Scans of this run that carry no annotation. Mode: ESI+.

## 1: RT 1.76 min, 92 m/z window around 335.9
(160.131,19)
(281.048,100)
(282.050,28)
(283.046,17)
(293.241,65)
(294.243,11)
(297.080,72)
(298.080,18)
(299.068,23)
(304.154,31)
(305.008,7)
(305.158,6)
(307.221,13)
(308.087,12)
(315.223,35)
(347.225,14)
(355.065,7)
(371.096,7)

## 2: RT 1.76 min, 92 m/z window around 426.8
(122.078,20)
(267.060,16)
(305.004,14)
(341.016,16)
(346.153,14)
(386.198,13)
(404.206,100)
(405.205,29)
(406.220,17)
(408.164,17)
(413.807,12)
(425.194,39)
(426.078,18)
(429.078,13)
(441.794,14)
(445.119,23)
(445.793,20)
(449.790,19)

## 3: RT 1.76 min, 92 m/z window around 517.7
(281.046,6)
(371.798,15)
(439.805,20)
(441.798,100)
(442.800,32)
(443.795,18)
(445.792,46)
(446.798,17)
(447.790,6)
(454.838,13)
(455.842,8)
(459.805,22)
(460.814,14)
(461.805,7)
(463.802,10)
(498.855,6)
(500.850,21)
(559.895,11)

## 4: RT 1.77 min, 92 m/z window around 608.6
(441.805,4)
(454.838,26)
(455.841,11)
(456.835,5)
(467.881,6)
(498.848,9)
(500.845,78)
(501.848,31)
(502.842,13)
(513.891,26)
(514.884,4)
(518.857,6)
(531.899,4)
(557.904,13)
(559.895,100)
(560.897,44)
(561.892,18)
(562.892,4)

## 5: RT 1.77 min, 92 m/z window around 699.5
(500.802,64)
(517.666,59)
(536.740,67)
(545.812,91)
(549.677,73)
(552.921,61)
(562.818,68)
(601.576,64)
(601.632,64)
(611.591,100)
(618.916,78)
(628.848,65)
(634.674,92)
(642.861,89)
(645.982,80)
(648.624,63)
(684.909,89)
(686.921,62)

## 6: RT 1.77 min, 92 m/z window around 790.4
(441.797,61)
(461.755,56)
(557.827,65)
(562.607,65)
(594.657,80)
(608.670,61)
(615.631,89)
(617.728,75)
(624.765,75)
(634.889,76)
(638.682,62)
(639.772,56)
(663.600,96)
(676.628,100)
(678.464,57)
(726.559,67)
(730.908,67)
(743.619,60)

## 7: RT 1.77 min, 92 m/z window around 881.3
(572.771,66)
(605.769,90)
(644.746,70)
(653.752,70)
(674.820,61)
(703.876,56)
(709.647,63)
(715.848,63)
(724.656,64)
(730.626,64)
(732.984,75)
(740.746,100)
(751.667,58)
(753.513,58)
(756.766,58)
(759.742,65)
(766.671,65)
(840.624,72)

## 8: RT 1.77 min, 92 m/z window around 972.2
(443.790,57)
(573.650,54)
(589.735,66)
(618.773,68)
(648.854,100)
(655.625,62)
(662.712,58)
(684.681,55)
(706.685,64)
(718.808,97)
(736.770,74)
(739.664,90)
(762.594,67)
(777.570,76)
(800.881,68)
(804.579,77)
(811.466,77)
(855.600,79)

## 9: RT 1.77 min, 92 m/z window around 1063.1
(642.753,56)
(684.863,62)
(721.705,56)
(725.558,64)
(727.701,84)
(747.772,89)
(751.760,65)
(762.683,57)
(771.622,62)
(773.835,58)
(794.592,100)
(796.561,58)
(800.684,84)
(816.627,76)
(819.539,59)
(832.661,77)
(853.597,65)
(866.519,70)

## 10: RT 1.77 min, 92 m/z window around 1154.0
(713.826,52)
(714.627,87)
(791.594,69)
(802.613,83)
(813.512,74)
(852.579,71)
(857.690,76)
(868.736,48)
(879.661,48)
(884.975,48)
(897.395,49)
(904.450,49)
(914.627,59)
(943.728,50)
(948.625,100)
(982.190,51)
(1011.534,52)
(1103.304,54)

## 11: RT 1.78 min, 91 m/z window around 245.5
(141.956,19)
(202.013,8)
(206.032,10)
(207.030,30)
(213.099,11)
(223.062,81)
(224.062,13)
(225.056,16)
(249.050,36)
(260.194,32)
(267.061,100)
(268.061,9)
(279.156,10)
(281.048,28)
(282.048,8)
(289.041,19)
(289.986,7)
(293.241,58)

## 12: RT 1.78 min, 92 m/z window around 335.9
(160.131,16)
(281.048,100)
(282.050,26)
(283.045,17)
(293.241,57)
(294.244,9)
(297.080,71)
(298.080,17)
(299.067,24)
(300.070,5)
(304.155,30)
(305.006,7)
(307.220,12)
(308.087,12)
(315.222,27)
(347.225,29)
(355.064,6)
(371.098,7)

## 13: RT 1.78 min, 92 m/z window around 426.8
(267.060,15)
(305.007,15)
(341.016,12)
(371.788,11)
(386.194,15)
(404.207,100)
(405.209,19)
(408.162,28)
(412.975,12)
(413.803,15)
(425.190,49)
(426.081,20)
(429.084,19)
(441.795,23)
(442.057,12)
(445.116,17)
(445.796,21)
(449.783,15)

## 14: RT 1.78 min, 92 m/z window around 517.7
(371.789,13)
(372.801,7)
(425.191,13)
(439.806,11)
(441.798,100)
(442.796,34)
(443.797,18)
(444.798,9)
(445.791,49)
(446.795,15)
(449.781,8)
(454.838,17)
(459.805,27)
(460.808,13)
(500.842,15)
(500.867,7)
(501.850,11)
(513.883,10)

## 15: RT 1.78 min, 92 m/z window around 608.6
(452.846,5)
(454.838,19)
(454.856,11)
(455.846,13)
(467.880,5)
(498.847,10)
(499.858,5)
(500.848,97)
(501.844,37)
(502.843,12)
(513.889,26)
(514.887,12)
(518.858,8)
(557.898,11)
(559.898,100)
(560.889,28)
(560.911,16)
(561.893,21)

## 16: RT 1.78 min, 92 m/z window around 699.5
(441.794,63)
(493.683,100)
(518.788,57)
(526.811,72)
(541.845,64)
(546.672,76)
(549.622,76)
(576.733,63)
(587.770,79)
(608.979,80)
(620.742,62)
(620.943,56)
(625.772,56)
(636.603,82)
(645.940,57)
(653.549,58)
(655.743,51)
(686.894,59)

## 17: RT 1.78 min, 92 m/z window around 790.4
(520.622,72)
(527.857,76)
(566.647,57)
(594.804,100)
(597.780,58)
(603.905,88)
(619.576,59)
(633.648,60)
(648.736,61)
(651.908,54)
(657.789,68)
(671.840,75)
(676.762,62)
(681.516,62)
(694.807,84)
(729.929,57)
(734.860,54)
(743.750,72)

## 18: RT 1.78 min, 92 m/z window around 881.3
(498.844,70)
(549.832,69)
(573.698,75)
(601.952,67)
(627.769,98)
(630.721,88)
(646.787,79)
(656.727,100)
(668.955,71)
(693.800,82)
(700.799,72)
(713.654,83)
(716.564,84)
(790.841,66)
(792.623,88)
(796.508,99)
(797.834,66)
(802.504,83)

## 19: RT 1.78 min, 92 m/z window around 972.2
(660.867,100)
(667.676,70)
(698.740,95)
(706.732,72)
(729.554,73)
(738.755,85)
(747.648,65)
(754.742,66)
(777.938,75)
(782.838,75)
(782.967,75)
(785.528,63)
(807.579,68)
(808.775,85)
(811.095,77)
(813.751,64)
(827.423,77)
(868.777,84)

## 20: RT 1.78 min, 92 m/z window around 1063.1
(627.802,54)
(658.984,55)
(690.587,49)
(716.785,58)
(724.648,94)
(732.470,65)
(749.594,55)
(785.492,87)
(803.400,53)
(820.488,100)
(840.470,62)
(854.755,63)
(863.845,63)
(865.483,71)
(867.845,47)
(893.770,48)
(920.488,65)
(932.536,57)

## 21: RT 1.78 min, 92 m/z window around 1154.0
(738.523,79)
(742.625,62)
(761.620,71)
(794.456,100)
(814.600,69)
(815.643,83)
(819.429,92)
(837.540,75)
(855.733,75)
(861.556,76)
(878.471,86)
(900.603,68)
(903.342,78)
(921.705,98)
(932.467,74)
(936.366,69)
(956.699,70)
(972.459,60)

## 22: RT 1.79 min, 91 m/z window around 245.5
(141.956,12)
(149.021,7)
(160.130,6)
(202.012,8)
(206.032,9)
(207.030,24)
(213.097,9)
(223.062,64)
(224.062,10)
(225.058,9)
(249.050,30)
(260.194,41)
(267.060,100)
(268.063,10)
(281.049,24)
(282.048,7)
(289.042,14)
(293.240,50)

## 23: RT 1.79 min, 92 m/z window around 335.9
(160.131,14)
(281.049,100)
(282.048,26)
(283.046,16)
(293.241,42)
(294.245,7)
(297.081,60)
(298.080,16)
(299.068,25)
(304.154,30)
(305.009,7)
(307.220,11)
(308.085,10)
(315.222,24)
(347.227,37)
(348.230,6)
(355.065,6)
(371.097,6)

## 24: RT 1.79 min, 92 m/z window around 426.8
(267.061,28)
(341.015,18)
(371.797,17)
(385.175,23)
(399.341,17)
(404.206,100)
(405.209,23)
(408.164,25)
(413.799,18)
(425.189,39)
(425.207,20)
(426.078,36)
(429.081,24)
(430.885,20)
(441.803,23)
(445.118,36)
(445.789,32)
(449.784,35)

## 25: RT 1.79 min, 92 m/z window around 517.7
(371.789,8)
(384.946,10)
(400.923,9)
(425.194,10)
(439.803,17)
(441.799,100)
(442.796,32)
(443.797,32)
(444.805,12)
(445.791,48)
(446.793,17)
(454.847,11)
(459.806,23)
(463.803,11)
(477.821,10)
(498.855,8)
(500.842,18)
(559.898,14)

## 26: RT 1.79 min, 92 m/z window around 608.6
(454.841,37)
(455.847,13)
(456.837,7)
(467.884,10)
(498.850,14)
(500.844,100)
(501.848,46)
(502.856,23)
(503.853,6)
(513.884,24)
(513.903,13)
(514.880,7)
(518.855,15)
(557.892,8)
(559.893,76)
(560.895,35)
(561.896,14)
(562.909,8)

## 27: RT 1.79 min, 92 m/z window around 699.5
(370.023,64)
(494.910,66)
(505.885,67)
(518.798,76)
(560.840,79)
(567.785,71)
(574.792,87)
(578.899,72)
(581.714,100)
(592.725,65)
(597.893,73)
(607.617,74)
(611.676,66)
(611.825,82)
(616.634,74)
(629.781,75)
(630.711,75)
(660.004,64)

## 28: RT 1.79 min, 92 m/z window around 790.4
(516.820,63)
(535.731,58)
(567.725,60)
(576.827,100)
(587.813,61)
(627.925,63)
(650.730,78)
(660.782,61)
(665.541,57)
(670.554,58)
(671.833,65)
(699.836,59)
(706.724,74)
(706.973,59)
(710.594,67)
(718.631,67)
(720.849,60)
(724.706,67)

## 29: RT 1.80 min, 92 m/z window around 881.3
(561.833,47)
(638.699,51)
(641.689,47)
(648.731,45)
(668.940,71)
(680.991,52)
(687.550,59)
(694.619,53)
(701.768,60)
(711.526,100)
(717.525,60)
(727.657,47)
(731.625,61)
(750.819,48)
(753.538,62)
(753.928,48)
(818.579,50)
(834.608,51)

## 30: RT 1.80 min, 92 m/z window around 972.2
(596.765,56)
(646.765,100)
(652.976,53)
(713.680,49)
(718.718,56)
(731.543,75)
(748.654,47)
(760.397,64)
(771.762,48)
(791.482,52)
(803.582,52)
(803.650,52)
(816.745,73)
(820.621,60)
(833.549,60)
(840.452,60)
(872.534,68)
(876.640,55)

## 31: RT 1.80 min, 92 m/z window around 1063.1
(673.721,54)
(690.712,48)
(723.685,49)
(762.619,58)
(767.578,51)
(794.570,66)
(795.705,52)
(808.652,67)
(816.543,56)
(819.477,45)
(827.513,60)
(845.429,61)
(865.432,100)
(867.592,54)
(896.742,47)
(898.692,55)
(912.374,47)
(943.474,48)

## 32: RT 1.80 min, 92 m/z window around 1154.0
(697.724,51)
(757.740,40)
(763.426,40)
(818.647,34)
(824.570,35)
(844.672,35)
(860.713,35)
(863.762,64)
(881.668,100)
(884.520,36)
(886.635,57)
(897.169,54)
(902.565,51)
(929.650,66)
(943.338,37)
(961.567,56)
(976.490,60)
(1029.290,39)

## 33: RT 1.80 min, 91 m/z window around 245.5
(141.956,12)
(149.020,10)
(202.011,9)
(205.083,6)
(206.029,7)
(207.030,30)
(223.061,78)
(224.061,16)
(225.052,14)
(249.049,34)
(260.195,42)
(267.060,100)
(268.061,8)
(279.155,7)
(281.048,30)
(282.049,8)
(289.042,17)
(293.241,48)

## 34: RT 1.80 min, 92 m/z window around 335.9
(160.130,11)
(281.049,100)
(282.047,28)
(283.047,17)
(293.240,33)
(297.080,66)
(298.081,16)
(299.069,25)
(304.153,29)
(305.005,6)
(307.220,13)
(308.085,11)
(315.222,16)
(324.080,7)
(347.226,35)
(348.229,7)
(355.064,8)
(371.099,7)

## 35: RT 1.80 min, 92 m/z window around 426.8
(122.081,61)
(267.059,56)
(341.017,39)
(385.172,37)
(386.199,34)
(404.202,100)
(404.795,32)
(405.206,40)
(422.222,36)
(425.189,52)
(426.077,61)
(429.085,29)
(430.884,28)
(441.795,34)
(442.056,28)
(445.115,49)
(445.791,36)
(449.785,30)

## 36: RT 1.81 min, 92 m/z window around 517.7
(281.049,9)
(371.792,14)
(439.802,19)
(441.800,100)
(442.794,25)
(443.799,20)
(445.787,24)
(445.816,22)
(446.789,13)
(449.785,12)
(454.839,9)
(459.811,34)
(461.813,9)
(464.796,11)
(500.848,18)
(501.848,11)
(505.296,10)
(560.898,11)

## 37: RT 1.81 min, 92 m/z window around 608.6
(441.803,13)
(454.840,69)
(455.836,13)
(456.843,9)
(458.840,6)
(467.880,7)
(468.881,6)
(498.851,16)
(500.844,100)
(501.845,48)
(502.839,18)
(503.841,6)
(513.886,30)
(514.879,7)
(557.903,10)
(559.890,50)
(560.893,12)
(561.897,8)

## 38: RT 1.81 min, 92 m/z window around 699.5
(441.795,82)
(477.935,61)
(518.028,64)
(523.863,100)
(541.779,58)
(545.837,58)
(552.805,88)
(560.850,74)
(562.843,59)
(572.687,60)
(575.674,82)
(576.786,60)
(581.895,79)
(607.833,62)
(615.750,62)
(624.695,94)
(629.712,63)
(635.865,71)

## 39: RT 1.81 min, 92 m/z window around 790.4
(456.793,59)
(456.897,66)
(500.708,100)
(520.902,59)
(555.707,73)
(571.664,74)
(578.778,83)
(588.754,100)
(598.768,67)
(605.608,80)
(628.930,69)
(641.724,61)
(655.840,62)
(661.928,62)
(663.729,88)
(671.698,62)
(676.584,63)
(678.785,63)

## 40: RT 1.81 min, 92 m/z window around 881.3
(524.836,59)
(569.837,54)
(580.925,48)
(604.706,52)
(615.769,56)
(632.610,64)
(652.686,51)
(675.760,78)
(677.951,52)
(688.655,67)
(720.630,61)
(734.966,46)
(740.620,62)
(741.670,54)
(751.810,47)
(753.781,58)
(792.634,100)
(1103.221,47)

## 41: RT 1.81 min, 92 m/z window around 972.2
(597.803,51)
(620.759,49)
(644.955,47)
(682.753,62)
(689.627,55)
(705.536,56)
(707.811,52)
(715.858,56)
(716.029,63)
(727.820,50)
(738.651,100)
(745.541,50)
(745.811,57)
(748.777,65)
(787.759,52)
(790.779,44)
(815.514,79)
(822.797,45)

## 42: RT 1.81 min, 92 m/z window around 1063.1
(664.898,84)
(729.509,71)
(734.725,80)
(763.710,81)
(772.756,100)
(774.646,73)
(796.601,92)
(797.739,65)
(807.548,74)
(810.504,74)
(817.338,65)
(819.805,66)
(869.883,58)
(876.679,97)
(883.602,78)
(899.568,69)
(917.367,89)
(920.639,79)

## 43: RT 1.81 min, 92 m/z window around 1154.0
(674.919,96)
(719.539,83)
(722.592,67)
(740.754,67)
(758.680,68)
(780.703,86)
(810.566,82)
(868.534,73)
(868.629,97)
(901.855,74)
(917.731,75)
(919.514,100)
(927.777,75)
(938.909,76)
(941.637,63)
(946.654,89)
(955.274,64)
(980.959,65)

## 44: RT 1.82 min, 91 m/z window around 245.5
(141.955,13)
(149.020,8)
(202.013,7)
(205.081,8)
(206.030,10)
(207.030,29)
(217.103,7)
(223.062,78)
(224.062,17)
(225.055,17)
(249.049,27)
(260.194,27)
(267.060,100)
(268.062,9)
(279.156,13)
(281.048,29)
(289.043,16)
(293.242,37)

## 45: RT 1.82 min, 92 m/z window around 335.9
(160.130,9)
(281.049,100)
(282.050,25)
(283.046,16)
(293.241,30)
(297.080,59)
(298.082,16)
(299.068,24)
(300.121,6)
(304.155,30)
(305.008,6)
(307.218,16)
(308.087,10)
(315.224,15)
(324.083,11)
(347.228,24)
(355.068,6)
(371.098,7)

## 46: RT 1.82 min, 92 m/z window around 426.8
(122.079,59)
(267.058,68)
(320.918,32)
(341.014,34)
(371.791,30)
(399.343,45)
(404.206,100)
(408.168,38)
(425.194,44)
(426.080,66)
(429.084,64)
(430.889,46)
(437.468,34)
(441.802,68)
(445.117,59)
(445.786,30)
(446.119,48)
(449.786,31)

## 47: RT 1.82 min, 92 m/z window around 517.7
(281.048,9)
(367.802,9)
(371.804,8)
(439.809,11)
(441.798,100)
(442.797,42)
(442.889,7)
(443.796,29)
(444.810,8)
(445.793,42)
(446.794,9)
(454.840,13)
(459.814,25)
(460.808,13)
(461.833,7)
(500.844,26)
(505.299,14)
(559.902,10)

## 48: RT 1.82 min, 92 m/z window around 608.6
(355.063,6)
(454.843,37)
(455.841,12)
(456.837,9)
(498.846,9)
(500.845,100)
(501.845,50)
(502.840,11)
(502.861,7)
(503.859,7)
(513.890,29)
(514.893,13)
(518.864,9)
(557.899,11)
(559.894,86)
(560.890,32)
(561.897,22)
(618.945,8)

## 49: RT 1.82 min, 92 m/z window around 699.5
(478.812,54)
(484.780,54)
(488.873,55)
(498.742,58)
(507.739,56)
(545.740,58)
(567.701,59)
(577.890,59)
(581.545,60)
(582.643,60)
(587.653,67)
(588.757,100)
(614.716,61)
(617.562,61)
(627.852,55)
(631.433,55)
(643.912,56)
(664.721,64)

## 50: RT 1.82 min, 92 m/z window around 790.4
(585.678,68)
(590.757,87)
(625.723,62)
(638.795,75)
(647.008,95)
(650.979,71)
(653.701,71)
(659.571,60)
(672.601,81)
(674.963,73)
(675.823,89)
(696.821,62)
(702.839,99)
(705.756,66)
(719.601,100)
(724.639,67)
(747.717,59)
(778.825,61)

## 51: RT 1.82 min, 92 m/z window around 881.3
(544.665,56)
(550.755,76)
(561.775,64)
(578.769,52)
(588.750,59)
(616.756,50)
(646.683,62)
(647.593,55)
(661.679,97)
(699.578,50)
(707.703,54)
(708.761,50)
(711.617,93)
(720.510,58)
(758.780,100)
(775.812,82)
(787.792,60)
(791.800,68)

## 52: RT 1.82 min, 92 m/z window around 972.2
(592.732,75)
(606.659,85)
(681.583,90)
(682.621,100)
(690.889,80)
(694.708,81)
(698.707,81)
(709.696,76)
(720.636,72)
(735.979,67)
(746.719,73)
(771.526,85)
(784.593,96)
(802.406,76)
(823.563,66)
(834.596,83)
(880.530,85)
(900.349,69)

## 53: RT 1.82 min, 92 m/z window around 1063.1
(547.734,59)
(689.845,48)
(700.776,48)
(764.684,60)
(770.639,90)
(785.513,51)
(793.601,61)
(798.747,51)
(802.864,77)
(805.546,82)
(809.869,82)
(817.386,93)
(853.573,95)
(854.625,53)
(864.577,64)
(898.581,54)
(932.489,66)
(943.394,100)

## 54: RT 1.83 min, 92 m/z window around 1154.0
(737.609,100)
(753.796,58)
(796.512,59)
(819.484,68)
(833.481,46)
(836.498,46)
(858.556,54)
(860.461,46)
(869.639,47)
(877.355,47)
(892.919,47)
(927.506,80)
(941.534,48)
(962.781,65)
(976.473,41)
(989.647,41)
(1012.428,50)
(1027.577,63)

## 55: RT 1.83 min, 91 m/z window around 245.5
(141.957,12)
(149.021,9)
(205.083,7)
(206.029,8)
(207.030,29)
(223.062,81)
(224.063,14)
(225.057,11)
(249.051,32)
(253.150,7)
(260.195,15)
(267.060,100)
(268.063,10)
(279.154,10)
(281.047,28)
(282.044,7)
(289.041,15)
(293.240,31)

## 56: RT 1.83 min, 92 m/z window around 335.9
(160.131,8)
(281.049,100)
(282.049,27)
(283.047,16)
(293.241,28)
(297.080,66)
(298.082,18)
(299.067,26)
(300.122,6)
(304.155,34)
(305.004,6)
(307.219,20)
(308.084,12)
(315.221,15)
(324.081,12)
(347.225,13)
(355.067,7)
(371.095,7)

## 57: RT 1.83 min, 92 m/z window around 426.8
(122.078,71)
(267.059,88)
(341.017,52)
(371.792,37)
(376.988,34)
(387.211,32)
(393.290,34)
(393.896,40)
(404.204,100)
(404.933,33)
(426.079,80)
(429.084,61)
(430.886,44)
(441.795,36)
(442.792,37)
(445.121,80)
(445.792,45)
(446.121,45)

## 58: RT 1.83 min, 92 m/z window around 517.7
(281.048,11)
(371.790,13)
(439.803,18)
(441.796,100)
(442.800,34)
(443.797,19)
(445.791,46)
(446.792,19)
(447.796,12)
(449.788,10)
(454.842,10)
(459.803,17)
(459.827,15)
(460.808,14)
(500.845,27)
(501.843,19)
(505.286,17)
(559.895,15)

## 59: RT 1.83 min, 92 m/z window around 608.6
(454.837,13)
(455.846,5)
(467.882,4)
(498.864,4)
(499.851,4)
(500.846,69)
(501.843,27)
(501.882,5)
(502.844,11)
(503.855,6)
(513.885,20)
(514.885,5)
(518.856,8)
(557.904,13)
(559.897,100)
(560.895,39)
(561.898,21)
(562.890,5)

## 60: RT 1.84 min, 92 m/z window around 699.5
(438.771,51)
(521.851,50)
(534.736,56)
(542.629,68)
(552.854,74)
(564.707,57)
(579.957,52)
(580.832,64)
(592.805,100)
(595.652,56)
(598.656,53)
(603.915,71)
(610.568,48)
(616.790,72)
(619.641,48)
(622.745,48)
(629.632,61)
(645.839,55)

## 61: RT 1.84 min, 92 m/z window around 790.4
(441.799,75)
(540.812,74)
(571.684,95)
(591.782,87)
(611.743,89)
(623.721,99)
(625.723,90)
(630.764,100)
(644.725,81)
(646.693,76)
(651.719,81)
(659.698,82)
(669.668,93)
(673.832,78)
(678.958,83)
(704.541,79)
(726.757,86)
(740.868,98)

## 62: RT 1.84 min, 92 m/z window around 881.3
(522.713,62)
(559.722,64)
(578.767,59)
(676.722,99)
(691.769,93)
(714.618,58)
(718.479,58)
(721.778,66)
(722.705,58)
(740.713,93)
(741.682,100)
(754.895,67)
(760.549,60)
(770.607,68)
(781.688,68)
(805.659,69)
(812.890,70)
(922.060,62)

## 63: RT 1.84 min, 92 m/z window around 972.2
(443.799,70)
(616.745,48)
(626.756,44)
(635.694,44)
(671.635,46)
(714.757,42)
(726.517,100)
(729.484,37)
(734.652,40)
(745.866,37)
(747.605,37)
(777.553,44)
(787.667,38)
(794.483,58)
(820.789,42)
(828.731,39)
(848.553,40)
(918.511,41)

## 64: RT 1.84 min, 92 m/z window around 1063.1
(558.844,50)
(597.656,42)
(646.578,60)
(699.834,52)
(715.610,42)
(717.628,42)
(734.691,46)
(735.699,53)
(759.424,51)
(806.758,45)
(813.882,60)
(816.458,68)
(840.436,69)
(843.400,46)
(848.535,61)
(892.629,39)
(925.641,100)
(987.715,41)

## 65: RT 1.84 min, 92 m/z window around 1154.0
(715.619,57)
(745.538,39)
(760.820,39)
(771.627,53)
(774.820,50)
(782.734,53)
(787.789,67)
(834.632,62)
(857.503,49)
(867.441,42)
(871.563,53)
(878.682,56)
(891.418,50)
(895.492,57)
(904.430,100)
(955.345,66)
(1031.544,38)
(1032.320,46)

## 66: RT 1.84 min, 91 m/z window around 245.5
(141.956,14)
(149.020,11)
(202.013,8)
(205.082,11)
(206.030,14)
(207.029,39)
(217.103,9)
(223.061,99)
(224.061,20)
(225.053,19)
(249.049,33)
(267.060,100)
(268.064,9)
(279.156,11)
(281.048,36)
(282.049,10)
(289.041,15)
(293.240,31)

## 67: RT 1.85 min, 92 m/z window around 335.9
(160.131,6)
(281.049,100)
(282.049,26)
(283.046,16)
(293.240,22)
(297.081,65)
(298.079,17)
(299.068,28)
(300.122,6)
(304.155,28)
(305.005,6)
(307.219,16)
(308.085,7)
(315.224,9)
(324.079,11)
(347.226,6)
(355.069,6)
(371.098,9)

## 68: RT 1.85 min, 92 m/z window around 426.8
(122.080,34)
(149.024,32)
(341.014,57)
(378.001,29)
(399.345,39)
(404.204,100)
(404.786,34)
(405.211,32)
(408.898,31)
(426.074,52)
(427.080,37)
(429.082,37)
(430.885,31)
(441.795,65)
(442.803,45)
(445.115,65)
(445.803,32)
(449.787,63)

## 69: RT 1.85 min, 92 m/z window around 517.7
(281.045,13)
(413.808,16)
(439.803,14)
(440.820,14)
(441.798,100)
(442.800,51)
(443.793,18)
(445.794,52)
(446.790,25)
(454.840,29)
(459.808,27)
(461.755,13)
(461.820,12)
(463.804,22)
(477.822,12)
(500.839,25)
(505.298,18)
(559.901,18)

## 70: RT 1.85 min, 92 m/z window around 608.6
(452.841,5)
(454.839,38)
(455.842,14)
(467.881,5)
(494.879,5)
(498.849,10)
(500.846,100)
(501.845,36)
(502.851,12)
(511.898,5)
(513.892,31)
(514.888,12)
(515.890,6)
(518.853,7)
(557.900,7)
(559.896,86)
(560.895,30)
(561.887,14)

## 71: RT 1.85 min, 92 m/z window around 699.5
(482.878,83)
(487.856,84)
(500.845,91)
(527.883,94)
(551.849,96)
(552.707,62)
(569.814,70)
(581.713,63)
(591.642,64)
(591.803,64)
(598.709,71)
(598.796,64)
(601.694,100)
(618.758,65)
(628.754,66)
(633.662,73)
(634.585,66)
(667.530,60)

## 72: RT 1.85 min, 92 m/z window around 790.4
(483.735,61)
(547.815,65)
(566.821,66)
(576.786,82)
(619.861,100)
(627.813,62)
(631.751,70)
(632.712,70)
(657.887,63)
(661.882,64)
(677.822,72)
(678.753,64)
(684.500,57)
(701.926,98)
(702.931,61)
(715.772,58)
(721.823,75)
(731.702,88)

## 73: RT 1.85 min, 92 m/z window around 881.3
(465.892,52)
(592.746,91)
(597.665,52)
(616.772,60)
(631.684,47)
(657.750,48)
(678.711,49)
(684.676,52)
(700.680,64)
(715.655,100)
(739.856,51)
(749.837,51)
(759.724,59)
(762.715,44)
(799.599,68)
(802.682,68)
(830.585,46)
(922.001,45)

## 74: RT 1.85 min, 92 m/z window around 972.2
(589.748,68)
(620.766,70)
(628.670,90)
(663.751,83)
(671.574,93)
(692.672,84)
(702.812,74)
(706.712,75)
(716.531,75)
(719.744,86)
(742.590,98)
(742.677,76)
(743.536,98)
(754.559,99)
(766.505,67)
(769.586,100)
(812.679,69)
(838.612,87)

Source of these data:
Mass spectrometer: TripleTOF 6600
